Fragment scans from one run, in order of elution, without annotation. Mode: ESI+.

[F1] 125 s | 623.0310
m/z  intensidad
112.050  305
349.974  294
365.147  328
415.963  527
450.787  383
477.980  511
537.107  311
539.787  422
540.003  427
623.024  999

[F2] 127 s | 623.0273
m/z  intensidad
292.991  193
299.065  173
396.063  177
424.885  183
457.998  186
477.993  170
540.011  472
558.032  212
612.895  222
623.028  999

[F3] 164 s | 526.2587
m/z  intensidad
189.088  140
245.113  105
286.141  139
311.183  93
341.203  95
342.166  999
343.164  251
355.179  116
355.684  90
381.842  87

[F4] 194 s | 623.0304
m/z  intensidad
112.054  428
176.119  323
187.136  338
213.111  358
286.165  333
300.163  388
327.996  323
539.998  805
559.039  333
623.023  999

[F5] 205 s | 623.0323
m/z  intensidad
226.001  302
264.934  279
281.111  338
374.033  369
455.676  293
477.999  378
483.748  288
508.864  288
540.003  589
623.029  999

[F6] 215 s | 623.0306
m/z  intensidad
110.074  360
120.083  360
185.081  306
337.109  387
460.240  349
477.988  426
485.205  311
503.309  333
540.025  606
623.034  999

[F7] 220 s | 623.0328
m/z  intensidad
133.090  354
145.062  330
187.158  334
287.135  364
314.118  374
401.900  379
478.963  330
540.004  438
558.010  443
623.026  999

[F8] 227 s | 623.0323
m/z  intensidad
245.998  245
316.917  260
323.226  226
325.146  226
363.171  238
376.450  275
477.981  317
539.917  230
540.010  505
623.035  999

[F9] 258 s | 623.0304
m/z  intensidad
158.028  258
162.969  307
175.116  258
278.906  258
302.887  263
393.976  351
437.488  272
540.006  486
619.861  307
623.034  999

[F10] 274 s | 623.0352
m/z  intensidad
131.096  294
136.072  333
292.982  290
355.268  401
415.964  449
441.200  290
511.283  294
540.010  681
558.025  690
623.044  999

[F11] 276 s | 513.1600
m/z  intensidad
144.075  121
151.197  129
164.064  150
207.055  158
241.152  133
295.149  125
335.172  121
454.238  115
477.189  217
513.161  999

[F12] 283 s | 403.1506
m/z  intensidad
115.040  131
175.015  111
253.088  104
279.171  158
311.151  110
354.114  106
355.207  118
367.162  185
389.971  106
403.147  999

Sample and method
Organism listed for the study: Pseudomonas aeruginosa group
MS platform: maXis
Run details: setting: pH 7; material: sputum culture in artificial CF medium
Dataset: WinCF pH Experiments
